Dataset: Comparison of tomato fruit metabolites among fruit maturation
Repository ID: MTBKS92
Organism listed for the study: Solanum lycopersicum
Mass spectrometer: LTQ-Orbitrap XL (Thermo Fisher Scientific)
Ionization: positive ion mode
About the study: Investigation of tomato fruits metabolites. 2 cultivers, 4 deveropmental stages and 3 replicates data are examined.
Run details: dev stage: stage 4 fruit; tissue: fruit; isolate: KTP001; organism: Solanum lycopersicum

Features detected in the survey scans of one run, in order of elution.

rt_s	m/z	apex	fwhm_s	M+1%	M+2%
1547	326.989	5.2e4	13	-	-
1550	525.269	4.4e4	13	-	-
1552	578.347	3.5e4	20	-	-
1554	350.217	5.1e4	65	-	-
1554	578.319	4.1e4	7	-	-
1556	326.981	4.5e4	13	-	-
1557	578.506	4.2e4	10	-	-
1557	304.175	3.8e4	36	-	-
1559	241.071	3.6e4	14	-	-
1559	578.372	3.5e4	20	-	-
1560	416.352	3.1e5	11	29	-
1560	457.155	3.0e5	12	17	-
1560	325.113	2.9e5	11	14	-
1560	114.951	6.9e4	11	-	-
1560	259.081	5.8e4	11	-	-
1560	528.771	5.5e4	12	59	-
1562	145.050	2.6e5	368	-	-
1562	578.185	4.3e4	17	-	-
1562	740.458	4.3e4	11	-	-
1562	578.145	3.7e4	16	-	-
1562	190.044	3.7e4	23	-	-
1563	540.309	2.4e5	12	56	-
1563	163.060	9.1e4	14	-	-
1563	436.754	6.3e4	9	51	-
1565	362.217	6.0e4	136	-	-
1565	636.316	5.1e4	8	-	-
1565	327.000	4.7e4	12	-	-
1565	468.280	4.5e4	13	-	-
1565	578.202	4.4e4	22	-	-
1565	578.249	4.0e4	25	-	-
1565	578.223	3.7e4	18	-	-
1566	351.134	1.7e5	13	24	-
1566	1065.548	7.3e4	8	46	-
1568	235.185	8.0e4	22	-	-
1568	811.418	6.9e4	41	-	-
1568	578.117	3.5e4	9	-	-
1570	158.003	3.0e5	1283	6	-
1570	199.163	7.0e4	9	-	-
1570	364.233	6.0e4	342	-	-
1570	578.310	3.6e4	16	-	-
1573	578.107	4.1e4	14	-	-
1573	235.187	3.9e4	29	-	-
1573	316.212	3.7e4	41	-	-
1575	390.249	4.7e4	98	-	-
1581	696.192	2.6e5	13	40	9
1581	679.166	1.6e5	13	36	-
1581	517.134	5.1e4	11	-	-
1582	499.123	1.1e5	13	33	-
1584	578.250	3.5e4	22	-	-
1586	199.157	7.8e4	9	-	-
1586	327.012	7.1e4	14	-	-
1586	685.307	5.8e4	11	-	-
1590	318.191	6.2e4	169	-	-
1590	348.238	4.4e4	11	-	-
1590	376.233	4.2e4	158	-	-
1590	578.276	3.8e4	14	-	-
1590	392.264	3.6e4	94	-	-
1592	327.000	5.9e4	20	-	-
1592	578.099	3.6e4	27	-	-
1593	523.254	6.8e4	15	25	-
1593	275.201	5.2e4	16	-	-
1593	235.175	4.9e4	15	-	-
1593	578.158	4.2e4	6	-	-
1595	199.181	9.0e4	103	-	-
1595	578.146	4.1e4	26	-	-
1597	199.158	6.0e4	31	-	-
1599	216.196	8.5e4	15	-	-
1599	306.191	5.4e4	107	-	-
1603	273.076	4.5e4	15	-	-
1606	807.345	2.8e5	15	39	11
1606	235.176	5.0e4	9	-	-
1612	578.221	3.7e4	34	-	-
1615	578.056	4.5e4	9	-	-
1615	334.186	4.1e4	194	-	-
1621	327.009	3.8e4	18	-	-
1622	127.039	1.9e5	33	-	-
1622	199.159	7.1e4	16	-	-
1622	826.371	3.5e4	13	-	-
1624	199.180	7.2e4	16	-	-
1626	578.480	4.3e4	14	-	-
1626	578.245	3.6e4	16	-	-
1628	578.491	3.9e4	9	-	-
1631	645.292	6.2e4	13	40	-
1633	807.345	1.8e5	13	41	-
1633	327.023	4.6e4	21	-	-
1637	199.162	6.1e4	18	-	-
1641	510.327	1.0e5	17	25	-
1642	303.086	1.0e5	16	11	-
1644	523.254	1.5e5	10	28	-
1644	541.264	1.3e5	12	31	-
1644	275.200	1.1e5	12	21	-
1644	558.291	7.4e4	12	31	-
1646	578.353	3.8e4	13	-	-
1648	327.013	5.2e4	28	-	-
1648	578.394	3.8e4	9	-	-
1648	190.047	3.5e4	45	-	-
1651	596.328	4.8e4	14	-	-
1651	578.367	3.9e4	17	-	-
1651	327.005	3.7e4	11	-	-
1651	313.237	3.6e4	22	-	-
1652	273.081	9.8e4	15	-	-
1652	273.070	7.6e4	12	-	-
1654	127.039	1.7e5	58	-	-
1654	273.068	8.7e4	10	-	-
1654	199.159	7.6e4	19	-	-
1654	190.063	4.4e4	40	-	-
1654	578.539	4.3e4	7	-	-
1654	190.048	4.0e4	40	-	-
1654	190.052	3.7e4	87	-	-
1654	578.461	3.6e4	29	-	-
1655	190.059	3.8e4	203	-	-
1657	368.022	6.4e4	15	-	-
1657	569.102	5.1e4	12	26	-
1657	578.173	3.8e4	14	-	-
1657	357.028	3.5e4	14	-	-
1658	327.038	6.6e4	9	-	-
1658	190.070	3.8e4	150	-	-
1658	190.058	3.8e4	143	-	-
1658	190.068	3.7e4	94	-	-
1661	327.044	4.3e4	12	-	-
1661	578.067	3.6e4	6	-	-
1669	199.180	9.0e4	54	-	-
1671	264.232	5.3e4	16	26	-
1675	420.259	3.6e4	186	-	-
1677	577.990	3.9e4	9	-	-
1678	578.182	4.7e4	25	-	-
1678	578.094	4.3e4	16	-	-
1684	327.027	6.2e4	42	-	-
1689	199.161	5.8e4	7	-	-
1689	408.259	4.1e4	56	-	-
1689	420.223	3.8e4	20	-	-
1691	578.277	3.6e4	16	-	-
1693	327.036	4.9e4	29	-	-
1698	327.023	6.8e4	25	-	-
1698	235.176	4.7e4	27	-	-
1698	578.202	3.5e4	45	-	-
1700	102.128	5.7e4	40	-	-
1702	576.265	5.6e4	9	-	-
1702	303.086	4.5e4	16	-	-
1703	214.180	1.7e5	31	-	-
1709	596.328	1.4e5	15	28	-
1713	578.138	4.0e4	18	-	-
1720	327.012	6.8e4	22	-	-
1720	578.317	4.7e4	20	-	-
1724	199.151	6.3e4	14	-	-
1725	327.000	6.7e4	7	-	-
1727	578.338	3.7e4	20	-	-
1733	576.265	4.8e4	13	-	-
1733	336.202	3.8e4	118	-	-
1734	578.246	3.9e4	27	-	-
1736	578.181	3.9e4	13	-	-
1738	199.155	6.1e4	16	-	-
1743	199.157	5.3e4	24	-	-
1743	404.264	4.1e4	105	-	-
1745	235.176	5.7e4	33	-	-
1747	246.152	2.5e5	15	11	-
1747	199.180	8.4e4	550	-	-
1749	199.151	8.0e4	25	-	-
1749	327.016	6.4e4	16	-	-
1749	578.253	4.3e4	16	-	-
1751	327.006	6.8e4	18	-	-
1751	578.268	3.5e4	34	116	-
1752	578.156	3.6e4	9	-	-
1758	235.184	9.3e4	20	-	-
1758	167.013	6.9e4	23	-	-
1758	578.432	3.9e4	25	-	-
1763	578.316	4.3e4	18	-	-
1765	436.342	4.1e4	118	-	-
1765	578.351	3.6e4	65	-	-
1767	235.175	5.7e4	14	-	-
1769	157.086	5.9e4	154	-	-
1769	578.207	4.5e4	7	-	-
1769	578.374	3.5e4	36	-	-
1776	475.290	1.8e5	15	26	-
1778	982.486	9.5e4	11	51	-
1778	578.177	5.4e4	11	-	-
1778	289.249	3.7e4	15	-	-
1779	226.180	3.4e5	15	14	-
1781	235.176	7.7e4	13	-	-
1781	235.185	7.0e4	25	-	-
1781	274.165	3.8e4	107	-	-
1783	970.690	4.2e4	11	101	-
1783	578.385	3.8e4	40	-	-
1785	777.355	8.8e4	11	-	-
1785	956.685	7.9e4	11	-	-
1785	199.152	7.4e4	20	-	-
1785	578.306	4.4e4	54	-	-
1787	765.750	2.9e5	13	-	-
1787	169.086	1.1e5	907	-	-
1787	776.753	9.1e4	11	-	-
1787	199.150	8.3e4	25	-	-
1787	956.435	6.8e4	13	102	-
1787	581.317	4.9e4	11	42	-
1787	970.941	3.8e4	7	-	-
1787	392.228	3.6e4	58	-	-
1789	765.550	3.4e5	13	13	-
1789	765.349	3.3e5	13	18	-
1789	765.950	1.4e5	11	-	-
1789	765.149	1.3e5	13	59	-
1789	776.954	1.3e5	13	-	-
1789	777.154	8.8e4	13	-	-
1789	327.053	7.2e4	9	-	-
1789	818.412	4.2e4	22	102	-
1789	578.412	3.8e4	13	-	-
1789	1119.726	3.6e4	45	-	-
1790	810.415	3.4e5	18	66	-
1790	743.134	7.6e4	9	-	-
1790	235.187	6.7e4	13	-	-
1790	742.933	5.6e4	9	-	-
1790	742.732	5.1e4	9	-	-
1790	957.186	4.8e4	14	-	-
1790	578.490	4.0e4	27	-	-
1790	578.466	3.8e4	33	-	-
1792	327.026	6.1e4	18	-	-
1792	213.149	4.7e4	208	-	-
1792	287.149	4.5e4	36	-	-
1792	578.451	4.4e4	13	-	-
1792	122.964	3.6e4	29	-	-
1794	578.544	3.7e4	14	-	-
1798	141.959	1.3e5	259	-	-
1799	327.011	5.4e4	13	-	-
1799	207.159	4.7e4	76	-	-
1799	151.035	3.8e4	27	-	-
1803	122.096	2.1e5	318	7	-
1803	125.986	1.0e5	801	-	-
1803	334.222	5.6e4	29	-	-
1803	578.641	4.5e4	25	-	-
1803	274.201	4.0e4	94	-	-
1803	578.592	4.0e4	7	-	-
1803	235.169	3.7e4	29	-	-
1803	448.290	3.5e4	54	-	-
1805	158.154	4.4e4	20	-	-
1805	199.142	3.7e4	13	-	-
1807	488.249	6.7e4	15	25	-
1808	471.222	7.2e4	15	28	-
1808	453.212	3.5e4	11	-	-
1812	327.022	5.5e4	14	-	-
1812	115.112	5.4e4	24	-	-
1812	578.395	3.7e4	9	-	-
1816	294.264	2.3e5	27	15	-
1816	173.154	1.5e5	27	10	-
1816	266.233	1.3e5	27	-	-
1816	348.274	8.0e4	16	18	-
1816	173.117	5.0e4	20	-	-
1818	295.227	3.6e4	18	-	-
1819	327.035	6.1e4	16	-	-
1825	235.175	4.0e4	18	-	-
1830	578.375	4.0e4	27	-	-
1832	235.176	5.2e4	38	-	-
1838	841.329	7.7e4	11	43	-
1839	327.045	5.1e4	24	-	-
1841	327.040	5.6e4	35	-	-
1841	578.269	4.0e4	11	62	-
1845	223.064	5.0e4	20	-	-
1850	327.027	5.3e4	14	-	-
1850	578.469	3.9e4	29	-	-
1852	578.496	3.8e4	27	-	-
1858	352.233	4.2e4	53	-	-
1860	199.147	5.6e4	18	-	-
1860	327.032	4.3e4	20	-	-
1861	578.343	3.5e4	15	-	-
1863	578.546	4.3e4	22	-	-
1865	327.018	5.1e4	16	-	-
1869	578.456	4.2e4	18	-	-
1870	578.385	3.5e4	36	-	-
1872	578.303	4.1e4	24	-	-
1872	578.335	3.8e4	16	-	-
1876	578.120	3.5e4	24	-	-
1881	312.998	4.3e4	37	-	-
1883	379.038	3.5e5	4222	-	-
1883	199.144	9.0e4	7	-	-
1883	818.412	8.6e4	16	37	-
1883	327.036	6.1e4	11	-	-
1883	1102.700	4.5e4	73	41	-
1883	578.204	4.0e4	20	-	-
1883	578.159	4.0e4	25	-	-
1885	1092.736	2.8e5	7	-	-
1885	309.004	1.2e5	78	-	-
1885	190.056	5.1e4	18	-	-
1885	190.060	3.9e4	53	-	-
1885	641.270	3.8e4	37	-	-
1887	199.142	1.0e5	24	-	-
1887	578.372	6.2e4	13	-	-
1887	578.282	5.0e4	15	-	-
1887	578.436	4.3e4	22	-	-
1887	578.397	4.0e4	15	-	-
1889	194.081	2.5e5	2901	-	-
1889	327.024	7.7e4	11	-	-
1889	307.991	4.7e4	24	-	-
1889	578.356	4.4e4	38	-	-
1889	190.061	3.9e4	177	-	-
1889	198.348	3.8e4	7	-	-
1889	190.049	3.6e4	121	-	-
1889	190.053	3.6e4	58	-	-
1889	190.072	3.6e4	58	-	-
1889	190.067	3.5e4	135	-	-
1889	190.048	3.5e4	175	-	-
1890	818.914	6.4e4	24	-	-
1890	179.107	3.8e4	16	-	-
1892	199.140	9.0e4	13	-	-
1892	1101.696	6.1e4	24	-	-
1892	327.007	5.0e4	7	-	-
1894	578.424	5.4e4	13	-	-
1896	578.268	3.9e4	20	-	-
1898	578.474	4.3e4	11	-	-
1901	199.136	8.4e4	18	-	-
1901	327.013	5.9e4	29	-	-
1901	288.181	5.2e4	39	-	-
1901	327.006	5.1e4	17	-	-
1901	267.159	3.8e4	250	-	-
1901	578.240	3.7e4	29	110	-
1903	578.534	6.0e4	9	-	-
1903	235.176	6.0e4	51	-	-
1903	327.001	5.2e4	18	-	-
1905	578.603	3.9e4	18	-	-
1907	578.323	4.3e4	28	-	-
1909	111.080	5.0e4	75	-	-
1909	235.187	4.5e4	40	-	-
1909	236.178	4.1e4	70	-	-
1912	113.060	6.4e4	35	-	-
1912	578.342	4.5e4	49	-	-
1914	235.185	8.2e4	22	-	-
1918	327.018	3.9e4	16	-	-
1920	199.138	6.7e4	13	-	-
1920	578.413	3.5e4	44	-	-
1921	327.030	4.6e4	20	-	-
1931	327.024	5.5e4	20	-	-
1931	578.215	4.0e4	11	-	-
1933	578.299	4.8e4	9	-	-
1934	169.086	9.6e4	1296	-	-
1938	578.475	4.4e4	13	-	-
1938	578.398	4.3e4	33	-	-
1938	578.519	3.5e4	20	-	-
1942	578.507	3.6e4	13	-	-
1944	302.196	4.8e4	43	-	-
1944	235.176	4.6e4	24	-	-
1945	199.131	6.5e4	31	-	-
1949	326.999	5.2e4	11	-	-
1955	199.136	5.5e4	12	-	-
1955	327.015	5.4e4	18	-	-
1956	327.007	6.6e4	11	-	-
1956	578.095	3.7e4	14	-	-
1956	199.129	3.6e4	22	-	-
1962	327.022	5.1e4	14	-	-
1967	304.175	5.0e4	37	-	-
1972	327.028	4.8e4	10	-	-
1974	110.060	7.1e4	17	-	-
1974	175.148	5.4e4	33	-	-
1976	273.254	1.2e5	29	17	-
1976	818.413	4.0e4	19	-	-
1976	577.993	3.9e4	10	-	-
1981	578.176	3.9e4	17	-	-
1982	193.159	6.2e4	35	-	-
1982	364.233	4.6e4	124	-	-
1984	211.169	4.9e4	31	-	-
1984	334.222	4.7e4	124	-	-
1984	578.202	3.8e4	7	-	-
1986	578.149	4.1e4	23	-	-
1991	510.327	3.8e4	13	-	-
1993	625.254	2.0e5	14	44	-
1995	578.209	3.7e4	36	-	-
1997	578.111	4.1e4	13	-	-
1997	578.095	3.9e4	11	-	-
1997	235.175	3.8e4	32	-	-
1998	327.024	5.7e4	13	-	-
2004	578.384	3.9e4	18	-	-
2007	578.372	3.9e4	31	-	-
2011	327.029	4.8e4	5	-	-
2018	199.129	7.6e4	36	-	-
2018	360.238	3.7e4	117	-	-
2022	327.016	5.6e4	9	-	-
2024	235.176	5.2e4	13	-	-
2027	352.233	4.3e4	158	-	-
2029	235.175	4.5e4	47	-	-
2029	578.175	3.9e4	13	-	-
2031	327.039	3.5e4	13	-	-
2033	625.255	6.1e4	11	34	-
2036	327.032	6.7e4	18	-	-
2042	219.187	1.0e5	16	-	-
2042	578.076	3.9e4	16	-	-
2044	578.058	3.7e4	5	-	-
2045	199.133	6.3e4	20	-	-
2055	327.001	4.4e4	16	-	-
2056	199.127	6.0e4	14	-	-
2056	578.197	3.7e4	23	-	-
2068	235.175	4.6e4	36	-	-
2070	327.010	6.0e4	13	-	-
2070	577.983	3.5e4	15	-	-
2070	578.113	3.5e4	13	-	-
2072	327.007	5.6e4	24	-	-
2072	190.056	3.8e4	65	-	-
2072	255.123	3.5e4	22	-	-
2073	102.055	2.6e5	803	-	-
2073	235.185	6.3e4	26	-	-
2073	253.091	4.5e4	18	-	-
2073	190.052	3.8e4	31	-	-
2073	578.125	3.6e4	12	-	-
2073	190.066	3.6e4	170	-	-
2075	171.149	3.5e5	1216	-	-
2075	578.229	3.7e4	18	-	-
